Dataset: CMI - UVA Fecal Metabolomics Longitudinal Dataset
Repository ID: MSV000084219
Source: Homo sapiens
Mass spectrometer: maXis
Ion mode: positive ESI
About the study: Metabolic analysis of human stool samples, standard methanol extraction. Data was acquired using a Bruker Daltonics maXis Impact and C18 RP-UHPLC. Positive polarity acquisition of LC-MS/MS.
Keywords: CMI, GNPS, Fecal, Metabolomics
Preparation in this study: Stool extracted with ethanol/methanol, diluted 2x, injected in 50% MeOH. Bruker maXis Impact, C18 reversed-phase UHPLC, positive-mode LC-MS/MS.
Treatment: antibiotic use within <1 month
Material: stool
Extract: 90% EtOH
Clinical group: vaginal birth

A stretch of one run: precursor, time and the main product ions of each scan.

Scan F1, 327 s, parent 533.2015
big peaks: 163.076; 362.129. mid-size peaks: 105.034; 301.110; 363.132; 503.140. small peaks: 149.061; 160.992; 164.079; 179.002; 197.012; 215.024; 399.115; 504.143; 521.148.

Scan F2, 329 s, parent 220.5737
big peaks: 105.034. mid-size peaks: 160.992; 163.076; 179.003; 197.013; 215.024. small peaks: 77.039; 81.036; 104.986; 108.033; 140.983; 157.978; 191.017; 198.019; 199.003; 200.059; 209.058; 218.071.

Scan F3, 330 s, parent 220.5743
big peaks: 105.033. mid-size peaks: 160.995; 163.081; 215.027. small peaks: 147.989; 170.004; 179.009; 197.015; 200.983; 209.068; 218.070.

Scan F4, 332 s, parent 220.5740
big peaks: 105.034. mid-size peaks: 163.075; 197.011; 215.025. small peaks: 95.049; 160.992; 179.004; 209.068; 218.066.

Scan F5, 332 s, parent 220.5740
big peaks: 105.033; 197.016. mid-size peaks: 81.035; 95.085; 109.098; 119.947; 128.965; 151.112; 152.996; 160.988; 163.074; 168.006; 168.973; 179.002; 181.978; 197.985; 209.065; 215.022.

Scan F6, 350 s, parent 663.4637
big peaks: 663.466. mid-size peaks: 184.074. small peaks: 85.103; 86.096; 89.061; 133.086; 166.091; 188.103; 199.131; 210.116; 221.139; 243.120; 365.138; 454.279; 643.490; 661.398; 661.456; 661.895.

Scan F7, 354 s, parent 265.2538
big peaks: 247.243; 265.256. mid-size peaks: 81.072; 83.085; 93.070; 95.085; 97.101; 109.102; 111.119; 121.101; 123.116; 135.118; 149.132; 248.250. small peaks: 79.055; 107.084; 137.135; 151.150.

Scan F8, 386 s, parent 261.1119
big peaks: 261.113. mid-size peaks: 111.081. small peaks: 79.052; 85.101; 93.069; 95.085; 99.079; 134.960; 179.108; 190.104; 203.139; 213.044; 228.988; 231.091.

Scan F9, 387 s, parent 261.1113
big peaks: 261.113. mid-size peaks: 118.949; 128.963; 157.021; 203.089. small peaks: 85.089; 115.964; 133.964; 158.983.

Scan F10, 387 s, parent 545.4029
big peaks: 545.403. small peaks: 86.104; 111.082; 121.065; 129.071; 149.089; 149.935; 168.078; 212.103; 233.086; 241.140; 265.117; 335.193; 337.106; 494.528; 542.506; 543.351; 543.454.

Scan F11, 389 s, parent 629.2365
big peaks: 629.239. mid-size peaks: 85.101; 95.086; 133.086; 261.110; 262.116; 338.107; 409.129. small peaks: 106.041; 160.989; 164.076; 238.129; 251.132; 305.167; 315.231; 385.170; 455.356; 626.284.

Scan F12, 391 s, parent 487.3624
big peaks: 487.362. small peaks: 85.102; 89.058; 95.087; 130.067; 160.993; 167.091; 168.067; 191.049; 241.072; 251.044; 266.064; 293.191; 372.672; 396.834; 467.279; 484.419; 485.134.

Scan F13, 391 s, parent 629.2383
big peaks: 89.062; 261.112; 409.134; 629.233. mid-size peaks: 88.038; 105.037; 133.087; 147.116; 149.062; 151.105; 209.133; 315.157; 325.004; 412.186; 420.347; 507.193; 611.457; 612.449.

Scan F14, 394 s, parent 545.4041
big peaks: 545.410. small peaks: 81.067; 89.063; 123.083; 148.118; 168.113; 171.115; 203.042; 258.924; 269.875; 284.868; 320.986; 337.103; 353.192; 356.261; 368.186; 501.079; 504.395.

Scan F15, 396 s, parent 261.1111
big peaks: 261.108. mid-size peaks: 81.074; 93.068; 109.105; 110.097; 145.000; 172.930; 183.853; 192.878; 214.000; 215.026; 215.886. small peaks: 191.142; 192.019; 223.012; 237.035; 256.897.

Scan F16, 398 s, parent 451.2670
big peaks: 451.270. mid-size peaks: 133.090. small peaks: 89.059; 99.119; 100.073; 109.105; 111.080; 113.137; 115.073; 138.987; 167.989; 182.935; 192.994; 195.126; 349.690; 407.080; 448.955; 449.321.

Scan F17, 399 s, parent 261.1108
big peaks: 261.113. mid-size peaks: 95.085; 217.040. small peaks: 98.983; 114.949; 125.062; 145.076; 161.993; 180.996; 191.901; 194.870; 220.129; 231.907; 233.897; 234.106; 238.007.

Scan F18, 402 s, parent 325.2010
big peaks: 325.203. mid-size peaks: 175.152; 198.093; 261.897; 277.191. small peaks: 77.004; 126.028; 137.049; 163.908; 171.031; 196.996; 215.893; 220.909; 256.891; 285.996; 323.149.

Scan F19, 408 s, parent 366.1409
big peaks: 366.139. mid-size peaks: 156.958. small peaks: 79.057; 127.071; 155.086; 160.977; 161.137; 202.160; 249.188; 265.244; 274.962; 286.066; 287.243; 289.062; 300.188; 307.257; 320.154; 333.285.

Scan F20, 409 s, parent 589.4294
big peaks: 589.430. small peaks: 126.983; 134.085; 220.076; 277.231; 289.255; 307.269; 325.885; 337.105; 341.938; 383.302; 411.362; 423.787; 438.045; 522.147; 554.364; 586.424; 587.242.

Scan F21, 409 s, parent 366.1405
big peaks: 366.146. mid-size peaks: 83.013; 156.818; 166.911; 182.079; 192.909; 195.070; 199.097; 266.271; 280.171; 314.778; 325.218; 338.171; 339.218; 351.162; 357.099; 364.110; 364.138.

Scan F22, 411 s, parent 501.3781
big peaks: 501.378. small peaks: 123.047; 183.964; 196.107; 214.150; 261.110; 263.055; 298.278; 301.817; 327.224; 341.331; 347.123; 425.310; 427.235; 471.226; 481.357; 499.267; 499.285.

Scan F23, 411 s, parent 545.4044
big peaks: 263.051; 545.404. mid-size peaks: 89.061; 95.085; 319.108; 337.105; 375.174; 431.242; 487.289. small peaks: 118.086; 141.022; 147.863; 243.082; 249.147; 297.127; 385.246; 488.289; 529.422.

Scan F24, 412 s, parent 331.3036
big peaks: 149.060. mid-size peaks: 91.054; 111.080; 112.120; 147.080; 150.112; 164.996; 173.042; 176.922; 189.117; 208.972; 223.033; 331.305. small peaks: 135.122; 256.910; 288.964; 313.310.

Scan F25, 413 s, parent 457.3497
big peaks: 457.353. small peaks: 85.101; 104.950; 119.092; 123.120; 124.979; 134.111; 155.017; 167.088; 181.086; 191.172; 199.147; 271.171; 272.164; 308.087; 353.354; 383.307; 417.796.

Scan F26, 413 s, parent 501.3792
big peaks: 501.383. mid-size peaks: 80.946; 90.057; 97.067; 107.971; 123.116; 134.930; 135.083; 140.988; 143.000; 156.008; 173.133; 195.147; 215.034; 237.025; 375.171; 390.246; 499.278.

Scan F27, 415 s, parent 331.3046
big peaks: 105.036; 149.060. mid-size peaks: 77.006; 96.087; 98.061; 109.099; 111.117; 124.088; 137.063; 149.021; 150.065; 162.907; 197.088; 218.871; 268.991; 295.264; 302.131; 313.289.

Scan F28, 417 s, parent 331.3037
big peaks: 105.035; 149.061. mid-size peaks: 77.006; 117.072; 118.071; 137.056; 142.114; 150.063; 167.181; 175.117; 200.859; 207.089; 264.902; 313.292. small peaks: 81.072; 99.065; 147.083; 255.127.

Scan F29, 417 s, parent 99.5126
big peaks: 88.004; 97.009. mid-size peaks: 93.001; 98.011. small peaks: 89.001; 96.982.

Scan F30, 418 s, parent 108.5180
big peaks: 89.000; 97.009. mid-size peaks: 79.948; 87.003; 93.002; 96.008; 98.012. small peaks: 88.000; 89.895.

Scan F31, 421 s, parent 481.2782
big peaks: 481.274. mid-size peaks: 81.071; 129.040; 151.147; 171.108; 178.050; 203.124; 268.231; 285.124; 337.112; 387.698. small peaks: 137.058; 148.941; 220.991; 264.936; 451.078; 478.288; 479.325.

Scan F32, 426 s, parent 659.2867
big peaks: 659.286. mid-size peaks: 339.171; 369.227; 438.302; 466.314; 639.637; 656.650; 657.425. small peaks: 124.086; 126.063; 140.955; 216.100; 233.189; 307.118; 448.312; 489.842; 610.014; 619.411.

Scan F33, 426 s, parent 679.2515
big peaks: 337.030; 365.138; 637.303. mid-size peaks: 84.939; 93.072; 97.099; 218.129; 246.143; 310.372; 337.107; 338.109; 344.845; 365.106; 366.144; 581.257; 597.081; 638.322; 677.465.

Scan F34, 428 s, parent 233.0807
big peaks: 233.081. mid-size peaks: 114.957; 181.974; 212.146; 217.095; 226.975. small peaks: 105.030; 119.082; 130.090; 139.988; 170.940; 190.116; 227.900.

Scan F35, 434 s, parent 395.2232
big peaks: 118.967; 313.176; 349.188; 367.198; 369.193. mid-size peaks: 119.084; 121.102; 130.998; 158.989; 170.998; 173.012; 173.994; 174.995; 189.007; 203.022; 209.085; 331.185; 351.186.

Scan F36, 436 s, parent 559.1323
big peaks: 559.135. mid-size peaks: 81.070; 207.022; 373.104. small peaks: 95.086; 133.105; 166.123; 189.005; 203.108; 208.039; 261.147; 267.151; 268.004; 283.048; 284.953; 284.983; 353.057; 386.727.

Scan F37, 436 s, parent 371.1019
big peaks: 77.007; 149.060; 267.006; 285.009; 331.306; 355.070; 356.073. mid-size peaks: 79.020; 91.057; 95.018; 113.026; 120.054; 122.108; 135.115; 233.045; 268.978; 287.011; 299.075.

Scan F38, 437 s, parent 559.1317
big peaks: 559.132. small peaks: 106.040; 187.127; 208.030; 211.011; 225.049; 226.041; 229.014; 277.210; 285.031; 299.066; 312.859; 357.072; 371.095; 374.099; 375.085; 389.255; 502.093.

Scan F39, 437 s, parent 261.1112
big peaks: 261.113. mid-size peaks: 237.893; 245.049. small peaks: 96.943; 139.983; 233.901; 236.898; 243.882; 255.912; 258.890.

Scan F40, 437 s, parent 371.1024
big peaks: 91.057; 285.012; 331.311; 355.072. mid-size peaks: 77.006; 79.022; 95.017; 196.073; 201.050; 261.228; 265.012; 267.003; 268.984; 286.011; 287.012; 324.930; 356.076; 369.272.

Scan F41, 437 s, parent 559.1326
big peaks: 559.135. small peaks: 81.069; 87.043; 207.036; 209.118; 219.873; 225.067; 241.098; 257.073; 279.214; 282.043; 283.055; 299.081; 313.278; 355.083; 358.074; 373.096; 453.969.

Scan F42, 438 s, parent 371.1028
big peaks: 91.056; 95.017; 149.059; 285.013; 331.305; 355.080. mid-size peaks: 75.027; 95.086; 117.072; 147.009; 151.040; 176.150; 176.982; 287.002; 289.350; 353.302; 368.288; 369.266.

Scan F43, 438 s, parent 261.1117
big peaks: 261.114. mid-size peaks: 88.953; 105.025; 119.082; 133.861; 136.075; 157.013; 168.993; 186.935; 202.872; 221.120; 233.900. small peaks: 185.933.

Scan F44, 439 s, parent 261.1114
big peaks: 261.115. mid-size peaks: 154.041. small peaks: 98.961; 105.075; 116.975; 137.023; 151.151; 161.135; 177.959; 200.849; 204.163; 204.872; 215.015; 218.000; 218.036; 228.891; 242.024; 253.897.

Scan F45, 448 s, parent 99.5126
big peaks: 88.005; 97.010. mid-size peaks: 89.002; 98.007. small peaks: 79.002; 79.996; 83.937; 92.945.

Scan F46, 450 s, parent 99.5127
big peaks: 88.004; 97.010. mid-size peaks: 79.000; 79.998; 98.008. small peaks: 83.996; 95.014; 96.989; 97.133.

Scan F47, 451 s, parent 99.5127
big peaks: 97.010. mid-size peaks: 88.005; 93.004; 98.009. small peaks: 78.999; 89.001; 91.990; 96.004; 97.951.

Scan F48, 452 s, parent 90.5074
big peaks: 79.001; 88.004. mid-size peaks: 88.508.

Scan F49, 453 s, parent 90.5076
big peaks: 78.999; 86.021; 88.005. mid-size peaks: 88.022.

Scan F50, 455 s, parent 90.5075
big peaks: 79.000; 88.005. mid-size peaks: 88.053.

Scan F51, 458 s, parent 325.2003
big peaks: 261.898. mid-size peaks: 202.864; 228.897; 233.904; 243.881; 251.909; 279.993; 281.903. small peaks: 77.038; 91.053; 115.963; 238.884; 239.877; 245.889; 261.256; 264.112; 279.908; 280.904.

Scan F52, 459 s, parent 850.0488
big peaks: 807.996. mid-size peaks: 84.027; 227.924; 245.937; 302.033; 809.008. small peaks: 149.946; 151.073; 182.970; 228.923; 299.933; 387.862; 406.250; 518.326; 544.672; 675.877; 675.970; 720.483.

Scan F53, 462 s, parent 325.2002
big peaks: 233.898; 261.896; 325.202. mid-size peaks: 94.961; 133.082; 151.085; 170.156; 181.083; 192.137; 192.875; 216.888; 217.002; 225.075; 243.880; 256.893; 265.119; 279.905; 304.272.

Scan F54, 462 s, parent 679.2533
big peaks: 337.111; 365.137. mid-size peaks: 338.111; 366.139. small peaks: 93.070; 111.116; 118.964; 119.085; 166.128; 254.268; 264.271; 290.010; 337.060; 417.192; 463.252; 538.526; 589.661; 660.239.

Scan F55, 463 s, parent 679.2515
big peaks: 337.106; 365.143. mid-size peaks: 140.069; 233.178; 261.111; 264.272; 335.194; 338.108; 366.142; 601.393. small peaks: 109.063; 209.080; 259.003; 426.722; 468.446; 493.328; 646.635; 650.877.

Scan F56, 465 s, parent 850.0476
big peaks: 808.004. mid-size peaks: 227.928; 228.913; 248.920; 322.946; 410.951; 523.979; 563.965; 675.983; 679.479; 684.639; 695.978; 809.013; 850.041. small peaks: 148.968; 264.274; 283.299; 500.990.

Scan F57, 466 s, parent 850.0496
big peaks: 807.998. mid-size peaks: 81.032; 114.984; 123.046; 225.932; 227.925; 228.908; 235.046; 247.934; 301.291; 305.023; 332.194; 337.114; 430.266; 563.962; 694.030; 781.453; 808.986.

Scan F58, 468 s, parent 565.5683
big peaks: 281.299; 282.281; 309.329; 310.310; 565.575. mid-size peaks: 214.993; 262.257; 283.285; 299.304; 309.293; 327.338; 552.976. small peaks: 139.123; 181.083; 219.079; 264.269; 283.152; 284.075.

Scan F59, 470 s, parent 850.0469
big peaks: 808.004. mid-size peaks: 210.919; 227.923; 236.961; 264.269; 265.270; 337.111; 665.627; 675.996; 683.648; 808.987. small peaks: 94.078; 210.118; 233.164; 246.925; 648.594; 684.634; 693.999.

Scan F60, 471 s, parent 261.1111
big peaks: 261.114. mid-size peaks: 139.079; 216.873; 238.873. small peaks: 76.929; 123.080; 144.957; 148.957; 170.935; 199.010; 202.874; 210.886; 215.893; 219.058; 221.176; 232.863; 233.888; 245.045.

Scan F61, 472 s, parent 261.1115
big peaks: 261.113. mid-size peaks: 115.055; 117.954; 171.169; 190.009; 208.068; 211.889; 223.109; 224.872; 225.050; 236.900; 237.894; 239.896; 240.976; 241.146; 245.153; 251.916; 256.891.

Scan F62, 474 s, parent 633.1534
big peaks: 633.147. mid-size peaks: 225.049. small peaks: 145.106; 151.075; 171.980; 207.030; 223.061; 282.047; 283.025; 284.033; 285.027; 301.055; 337.116; 343.013; 357.066; 373.222; 374.104; 430.082.

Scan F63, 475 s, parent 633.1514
big peaks: 633.152. mid-size peaks: 207.035; 223.071; 225.046; 226.046; 227.041; 373.111; 431.087. small peaks: 133.952; 167.056; 210.839; 248.990; 271.990; 283.055; 286.009; 300.068; 355.073; 527.400.

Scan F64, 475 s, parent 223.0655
big peaks: 137.965; 209.011; 223.067. mid-size peaks: 80.949; 84.938; 112.934; 114.947; 120.959; 162.970; 178.968; 180.952; 182.961; 187.960; 191.000; 193.005; 200.971; 207.031; 213.009.

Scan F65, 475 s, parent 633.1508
big peaks: 633.153. mid-size peaks: 225.046. small peaks: 169.106; 192.001; 207.032; 226.040; 227.040; 268.999; 285.011; 299.063; 323.143; 356.070; 357.068; 361.031; 372.105; 373.078; 373.108; 618.505.

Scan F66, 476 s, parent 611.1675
big peaks: 223.066; 266.999; 285.011; 355.072; 371.098; 609.359. mid-size peaks: 91.056; 207.032; 208.038; 225.044; 268.983; 299.066; 356.075; 357.075; 359.033; 372.103; 373.106; 429.086.

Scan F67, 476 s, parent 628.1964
big peaks: 207.034; 223.067; 225.043; 355.073; 356.072; 371.096. mid-size peaks: 75.044; 205.021; 209.015; 224.069; 227.032; 229.025; 265.018; 285.011; 299.065; 300.067; 372.105; 429.087.

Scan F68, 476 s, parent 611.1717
big peaks: 225.045; 299.063; 355.073; 371.109; 609.359. mid-size peaks: 147.067; 149.047; 209.032; 223.063; 239.094; 250.977; 267.001; 285.009; 297.084; 331.187; 356.076; 372.100; 429.103.

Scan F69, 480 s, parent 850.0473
big peaks: 808.003. mid-size peaks: 175.989; 283.279; 683.636. small peaks: 123.044; 136.123; 183.953; 185.948; 223.962; 227.928; 228.913; 232.929; 241.144; 245.938; 255.055; 299.929; 675.985; 808.987.

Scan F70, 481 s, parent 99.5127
big peaks: 88.005; 89.004; 97.009. mid-size peaks: 83.996; 92.949; 98.007. small peaks: 79.001; 84.949.

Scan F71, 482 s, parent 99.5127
big peaks: 88.005; 97.010. mid-size peaks: 78.999; 98.008. small peaks: 76.933; 89.000; 92.948; 97.035.

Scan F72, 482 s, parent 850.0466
big peaks: 675.970; 808.012. mid-size peaks: 212.914; 228.910; 245.941; 246.922; 265.277; 299.929; 337.103; 359.947; 419.327; 563.997; 666.638; 807.887; 808.995. small peaks: 244.166; 475.201; 684.634.

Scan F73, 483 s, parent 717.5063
big peaks: 81.031; 99.081; 117.091; 175.133; 186.126; 206.143; 447.298; 505.343; 621.427; 679.455. mid-size peaks: 117.962; 157.107; 215.143; 266.188; 280.115; 337.121; 436.811; 505.290.

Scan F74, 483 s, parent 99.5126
big peaks: 88.004; 97.010. mid-size peaks: 79.000; 98.005.
